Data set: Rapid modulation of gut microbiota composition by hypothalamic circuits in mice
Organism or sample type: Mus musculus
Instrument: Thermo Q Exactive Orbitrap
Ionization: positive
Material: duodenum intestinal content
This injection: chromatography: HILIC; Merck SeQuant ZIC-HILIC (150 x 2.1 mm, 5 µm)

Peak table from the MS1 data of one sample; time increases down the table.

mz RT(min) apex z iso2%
114.0704 14.08 4.4e5 - -
247.1034 14.08 2.8e5 - -
470.3083 14.08 2.3e5 - -
334.6626 14.08 2.1e5 - -
255.1337 14.08 8.8e4 - -
462.2727 14.08 7.9e4 - -
388.3051 14.08 4.9e4 - -
143.1179 14.08 4.1e4 - -
460.3126 14.13 7.8e5 1 -
684.2552 14.13 2.8e5 - -
391.2367 14.13 2.7e5 - -
515.7751 14.13 2.4e5 2 -
379.1456 14.13 2.0e5 - -
375.2599 14.13 1.7e5 - -
398.2032 14.13 1.0e5 - -
361.2074 14.13 9.3e4 - -
83.0495 14.13 4.8e4 - -
109.0717 14.13 4.4e4 - -
404.1924 14.13 4.3e4 - -
614.3870 14.18 9.5e5 1 -
363.2057 14.18 7.0e5 - -
456.2926 14.18 6.6e5 1 -
220.0927 14.18 5.6e5 - -
441.2455 14.18 3.3e5 1 -
228.6500 14.18 2.0e5 - -
423.2596 14.18 1.1e5 - -
417.2451 14.18 1.0e5 - -
243.6551 14.18 5.2e4 - -
603.3237 14.18 4.1e4 - -
569.2675 14.24 1.7e5 - -
486.3033 14.24 1.6e5 - -
442.2769 14.24 1.5e5 - -
545.3385 14.24 1.3e5 - -
555.3192 14.24 1.2e5 - -
545.3042 14.29 7.2e5 1 -
468.2560 14.29 2.4e5 - -
584.3765 14.29 1.6e5 - -
301.1867 14.29 1.5e5 - -
482.2719 14.29 1.4e5 - -
389.2502 14.29 1.1e5 - -
632.3391 14.29 5.9e4 - -
373.2554 14.35 7.4e5 - -
342.1557 14.35 5.2e5 - -
430.2770 14.35 3.3e5 - -
370.2082 14.35 2.5e5 1 -
567.3614 14.35 1.6e5 1 -
506.2730 14.35 9.3e4 - -
469.2399 14.35 6.4e4 - -
228.1957 14.35 4.7e4 - -
95.0562 14.35 4.5e4 - -
340.1976 14.40 1.8e6 1 -
269.1606 14.40 1.5e6 1 -
331.2337 14.40 6.3e5 1 -
536.2542 14.40 4.6e5 2 -
121.0648 14.40 4.2e5 - -
274.2122 14.40 3.1e5 - -
114.0717 14.40 1.9e5 - -
533.3283 14.40 1.5e5 - -
446.2972 14.40 6.9e4 - -
190.1073 14.40 5.8e4 - -
209.9460 14.40 5.7e4 - -
386.2586 14.40 5.4e4 - -
186.9810 14.40 4.6e4 - -
476.3069 14.40 4.6e4 - -
397.2192 14.40 4.5e4 - -
212.1029 14.40 3.6e4 - -
354.2132 14.45 5.0e5 - -
388.2547 14.45 2.7e5 - -
607.2295 14.45 1.6e5 - -
414.2707 14.45 1.1e5 - -
241.6578 14.45 9.9e4 - -
181.9882 14.45 9.8e4 - -
389.2390 14.45 6.0e4 - -
482.3085 14.45 5.7e4 - -
152.0221 14.45 5.0e4 - -
79.9898 14.51 6.9e5 - -
326.1819 14.51 2.4e5 - -
83.0401 14.51 1.9e5 - -
114.0335 14.51 1.6e5 - -
154.0975 14.51 8.9e4 - -
142.0612 14.51 4.1e4 - -
356.1924 14.56 1.9e5 - -
423.2348 14.56 1.0e5 - -
472.2876 14.56 4.1e4 - -
184.0649 14.61 1.6e6 - -
550.2050 14.61 1.5e6 1 -
124.9998 14.61 5.8e5 - -
184.0626 14.61 5.1e5 - -
67.0418 14.61 4.4e5 - -
184.1406 14.61 4.3e5 - -
166.0263 14.61 2.2e5 - -
245.1858 14.61 2.1e5 - -
494.2720 14.61 1.4e5 - -
394.0986 14.61 1.3e5 - -
469.6632 14.61 1.1e5 - -
193.1315 14.61 8.8e4 - -
91.7833 14.61 8.1e4 - -
529.3301 14.61 6.9e4 - -
480.6540 14.61 6.5e4 - -
427.1058 14.61 6.2e4 - -
156.0655 14.61 5.2e4 - -
115.0502 14.61 5.0e4 - -
168.0655 14.61 4.3e4 - -
77.0364 14.61 3.9e4 - -
389.1208 14.67 7.7e5 1 -
474.2665 14.67 6.4e5 1 -
222.0290 14.67 6.4e5 - -
185.0707 14.67 6.3e5 - -
297.1319 14.67 6.1e5 1 -
60.0811 14.67 2.7e5 - -
83.0809 14.67 2.0e5 - -
442.2768 14.67 2.0e5 - -
98.9836 14.67 1.9e5 - -
402.2706 14.67 1.5e5 - -
572.1875 14.67 1.5e5 - -
423.2583 14.67 1.3e5 - -
437.2616 14.67 1.2e5 - -
302.5657 14.67 1.2e5 - -
114.0554 14.67 1.0e5 - -
85.0671 14.67 1.0e5 - -
415.1754 14.67 9.9e4 - -
491.7511 14.67 8.9e4 - -
770.8463 14.67 7.6e4 - -
302.1658 14.67 7.2e4 - -
97.0635 14.67 4.7e4 - -
427.2295 14.67 4.7e4 - -
238.0992 14.67 4.6e4 - -
99.0553 14.67 4.5e4 - -
95.0566 14.67 4.4e4 - -
195.1127 14.67 4.1e4 - -
174.1280 14.67 4.0e4 - -
137.0458 14.72 1.1e6 - -
278.1602 14.72 6.3e5 - -
359.2397 14.72 5.9e5 1 -
184.0804 14.72 4.6e5 - -
555.3133 14.72 2.4e5 - -
146.1652 14.72 9.0e4 - -
121.0840 14.72 7.4e4 - -
505.2529 14.72 6.5e4 - -
93.0651 14.72 5.9e4 - -
182.0924 14.72 4.5e4 - -
269.1605 14.77 1.3e6 1 -
214.6469 14.77 1.0e6 2 -
79.9898 14.77 6.6e5 - -
62.0603 14.77 6.3e5 - -
385.2555 14.77 3.4e5 - -
383.2034 14.77 2.9e5 - -
389.2498 14.77 2.3e5 - -
83.0407 14.77 2.0e5 - -
114.0344 14.77 1.4e5 - -
231.1700 14.77 1.4e5 - -
458.2971 14.77 1.0e5 - -
297.5880 14.77 9.7e4 - -
352.1975 14.77 8.7e4 - -
114.0743 14.77 7.3e4 - -
132.1070 14.77 7.0e4 - -
184.1376 14.77 6.5e4 - -
388.3053 14.77 5.6e4 - -
377.2211 14.77 4.7e4 - -
189.1022 14.77 3.8e4 - -
239.1487 14.77 3.8e4 - -
100.0757 14.83 1.8e6 - -
543.3251 14.83 8.6e4 - -
274.0423 14.83 6.2e4 - -
283.9980 14.83 6.2e4 - -
679.3516 14.88 1.6e5 - -
114.0995 14.88 1.5e5 - -
340.1796 14.88 1.3e5 - -
74.0965 14.93 1.8e6 - -
104.0706 14.93 1.3e6 - -
331.2336 14.93 1.3e6 - -
141.1135 14.93 7.7e5 - -
374.2394 14.93 7.0e5 - -
115.0632 14.93 6.7e5 - -
365.2180 14.93 5.7e5 - -
114.0625 14.93 4.2e5 - -
67.0418 14.93 4.2e5 - -
300.6821 14.93 2.6e5 - -
432.2814 14.93 2.5e5 - -
356.1926 14.93 2.3e5 - -
711.3782 14.93 2.1e5 1 -
373.2555 14.93 1.7e5 - -
453.2459 14.93 1.1e5 - -
512.2825 14.93 8.8e4 - -
105.0699 14.93 8.2e4 - -
454.3020 14.93 7.9e4 - -
166.0806 14.93 6.7e4 - -
513.3137 14.93 5.6e4 - -
446.2722 14.93 4.2e4 - -
114.0629 14.99 4.3e5 - -
395.2286 14.99 1.9e5 - -
634.3228 14.99 1.6e5 - -
457.2402 14.99 1.4e5 - -
397.7474 14.99 1.2e5 - -
225.1231 14.99 9.8e4 - -
133.0800 14.99 4.0e4 - -
146.0964 14.99 3.7e4 - -
304.0224 15.04 2.7e5 - -
482.2722 15.04 1.1e5 - -
171.0763 15.04 8.9e4 - -
150.0583 15.09 9.6e5 - -
262.0505 15.09 8.6e5 - -
157.0608 15.09 4.3e5 - -
133.0278 15.09 3.7e5 - -
248.0215 15.09 2.9e5 - -
252.9769 15.09 2.3e5 - -
169.0607 15.09 2.1e5 - -
345.2239 15.09 2.0e5 - -
137.9832 15.09 1.5e5 - -
227.6548 15.09 8.4e4 - -
205.1546 15.09 6.7e4 - -
234.9468 15.09 6.0e4 - -
271.0745 15.09 4.0e4 - -
294.1809 15.15 1.1e6 1 -
123.0553 15.15 9.3e5 - -
186.1362 15.15 8.4e5 2 -
197.1033 15.15 3.1e5 - -
371.2650 15.15 3.0e5 - -
160.0968 15.15 2.5e5 - -
322.2122 15.15 2.4e5 - -
389.2505 15.15 1.7e5 - -
114.0913 15.15 1.7e5 - -
192.1361 15.15 1.7e5 - -
142.9385 15.15 1.4e5 - -
257.9322 15.15 8.4e4 - -
183.9651 15.15 7.6e4 - -
74.0713 15.15 6.6e4 - -
383.2646 15.15 6.4e4 - -
179.1285 15.15 5.2e4 - -
168.1131 15.15 5.0e4 - -
219.1339 15.15 4.5e4 - -
176.1030 15.15 4.3e4 - -
176.1281 15.15 4.1e4 - -
154.9902 15.15 4.1e4 - -
317.2180 15.20 5.4e5 - -
600.3715 15.20 4.0e5 1 -
227.1137 15.20 3.9e5 - -
345.2493 15.20 3.0e5 - -
428.2195 15.20 2.1e5 2 -
357.2492 15.20 2.0e5 1 -
389.2376 15.20 9.9e4 - -
166.1211 15.20 8.0e4 - -
173.1285 15.20 7.7e4 - -
427.2295 15.20 4.2e4 - -
145.9855 15.20 4.2e4 - -
107.0604 15.20 4.1e4 - -
361.1979 15.25 8.5e5 - -
533.3271 15.25 6.1e4 - -
416.1923 15.25 5.4e4 - -
142.0612 15.25 3.8e4 - -
326.1819 15.31 7.3e5 1 -
123.0553 15.31 6.9e5 - -
397.2190 15.31 1.2e5 - -
428.2613 15.31 6.7e4 - -
485.3080 15.31 6.5e4 - -
402.2459 15.31 5.8e4 - -
114.0751 15.31 4.6e4 - -
220.1080 15.31 3.8e4 - -
118.0905 15.31 3.8e4 - -
319.1399 15.36 1.0e6 - -
240.1705 15.36 7.2e5 1 -
256.1530 15.36 1.2e5 - -
188.1394 15.36 1.2e5 - -
511.2987 15.36 6.8e4 - -
359.2399 15.41 2.9e5 - -
189.1346 15.41 2.5e5 - -
398.2395 15.41 2.2e5 - -
332.2372 15.41 1.8e5 - -
446.2433 15.41 1.5e5 - -
486.2126 15.41 1.1e5 - -
184.1080 15.41 1.1e5 - -
515.3178 15.41 9.2e4 - -
471.2922 15.41 8.4e4 - -
375.2230 15.41 4.6e4 - -
234.6499 15.41 4.5e4 - -
252.1442 15.41 4.4e4 - -
416.2613 15.47 6.9e5 1 -
375.2341 15.47 2.6e5 - -
146.6046 15.47 2.4e5 - -
208.6344 15.47 1.9e5 - -
114.0984 15.47 1.3e5 - -
499.2497 15.47 1.2e5 2 -
352.1976 15.47 1.1e5 - -
445.2759 15.47 8.5e4 - -
204.1342 15.47 3.7e4 - -
317.2181 15.52 1.2e6 1 -
361.2442 15.52 6.5e5 1 -
505.2800 15.52 5.8e5 1 -
347.2285 15.52 4.7e5 - -
389.6954 15.52 2.0e5 - -
147.0435 15.52 1.9e5 - -
323.1822 15.52 1.1e5 - -
586.3554 15.52 1.0e5 - -
413.2141 15.52 9.1e4 - -
132.0966 15.52 7.9e4 - -
778.3842 15.52 7.7e4 - -
245.1858 15.52 4.2e4 - -
478.7435 15.58 7.6e5 2 -
190.0975 15.58 4.9e5 1 -
401.1597 15.58 3.0e5 - -
356.1925 15.58 2.2e5 - -
159.1129 15.58 1.7e5 - -
333.1917 15.58 1.4e5 - -
282.1785 15.58 7.9e4 - -
375.2059 15.58 6.0e4 - -
110.0565 15.58 4.8e4 - -
352.2958 15.58 4.2e4 - -
442.2771 15.63 8.8e4 - -
94.0451 15.68 5.8e4 - -
100.0757 15.74 1.7e6 - -
123.0553 15.74 7.8e5 - -
584.3401 15.74 7.0e5 1 -
383.2035 15.74 6.1e5 1 -
357.2241 15.74 2.1e5 - -
188.1393 15.74 1.6e5 - -
192.0618 15.74 1.3e5 - -
152.0360 15.74 1.3e5 - -
775.3941 15.74 1.0e5 - -
444.2814 15.74 9.2e4 - -
400.2550 15.74 8.1e4 - -
458.2717 15.74 7.3e4 - -
459.2925 15.74 6.0e4 - -
86.0236 15.74 5.3e4 - -
110.0083 15.74 4.0e4 - -
151.0353 15.79 9.0e5 1 15
374.2396 15.79 4.3e5 - -
258.1812 15.79 1.0e5 - -
440.2248 15.79 6.5e4 - -
167.0485 15.79 4.6e4 - -
143.1179 15.79 3.9e4 - -
104.0706 15.85 1.5e6 - -
388.2550 15.85 7.7e5 - -
492.2421 15.85 6.1e5 2 -
72.0809 15.85 5.8e5 - -
227.1250 15.85 4.9e5 1 -
464.2536 15.85 4.3e5 - -
416.2613 15.85 3.1e5 - -
165.0510 15.85 2.4e5 - -
371.2399 15.85 1.7e5 - -
107.9669 15.85 1.5e5 - -
342.1769 15.85 1.4e5 - -
83.0407 15.85 1.3e5 - -
114.0346 15.85 1.0e5 - -
440.2864 15.85 6.8e4 - -
168.0254 15.85 5.7e4 - -
209.9460 15.85 5.3e4 - -
116.0664 15.85 4.1e4 - -
396.3105 15.85 3.9e4 - -
347.2286 15.90 8.7e5 1 -
361.2442 15.90 4.0e5 - -
114.0625 15.90 3.5e5 - -
414.2709 15.90 2.1e5 - -
196.1809 15.90 1.2e5 - -
278.6762 15.90 1.0e5 - -
123.0994 15.90 5.4e4 - -
418.2657 15.95 6.6e5 1 -
271.1525 15.95 6.3e5 2 -
541.2980 15.95 3.2e5 - -
546.3245 15.95 1.7e5 - -
435.2347 15.95 1.4e5 - -
377.1962 15.95 8.9e4 - -
491.7407 15.95 5.9e4 - -
148.9935 15.95 5.4e4 - -
115.0725 15.95 4.9e4 - -
345.2241 16.01 4.9e5 1 -
280.6736 16.01 2.8e5 - -
431.2609 16.01 1.3e5 - -
443.2246 16.01 1.2e5 - -
172.1081 16.01 5.2e4 - -
343.2086 16.06 3.2e5 - -
359.2285 16.06 3.1e5 - -
330.1225 16.06 1.3e5 - -
401.1595 16.06 1.3e5 - -
619.3484 16.06 9.5e4 2 -
132.1426 16.06 4.2e4 - -
83.0515 16.06 3.9e4 - -
100.0757 16.11 1.8e6 - -
157.0739 16.11 8.8e5 - -
331.2086 16.11 6.1e5 - -
311.1459 16.11 5.0e5 - -
329.2181 16.11 4.8e5 - -
164.0913 16.11 4.1e5 - -
324.1663 16.11 3.5e5 - -
375.2344 16.11 2.6e5 - -
333.1276 16.11 2.2e5 - -
249.1449 16.11 2.1e5 2 -
294.2174 16.11 1.7e5 - -
269.1354 16.11 1.4e5 - -
224.0515 16.11 9.1e4 - -
339.1426 16.11 8.9e4 - -
197.1284 16.11 4.2e4 - -
635.5429 16.11 3.8e4 - -
178.0587 16.17 1.7e6 - -
118.0792 16.17 1.6e6 - -
164.0846 16.17 8.9e5 - -
306.1592 16.17 7.6e5 - -
156.0701 16.17 5.4e5 - -
317.2181 16.17 5.3e5 - -
156.0835 16.17 5.1e5 - -
187.0699 16.17 4.3e5 - -
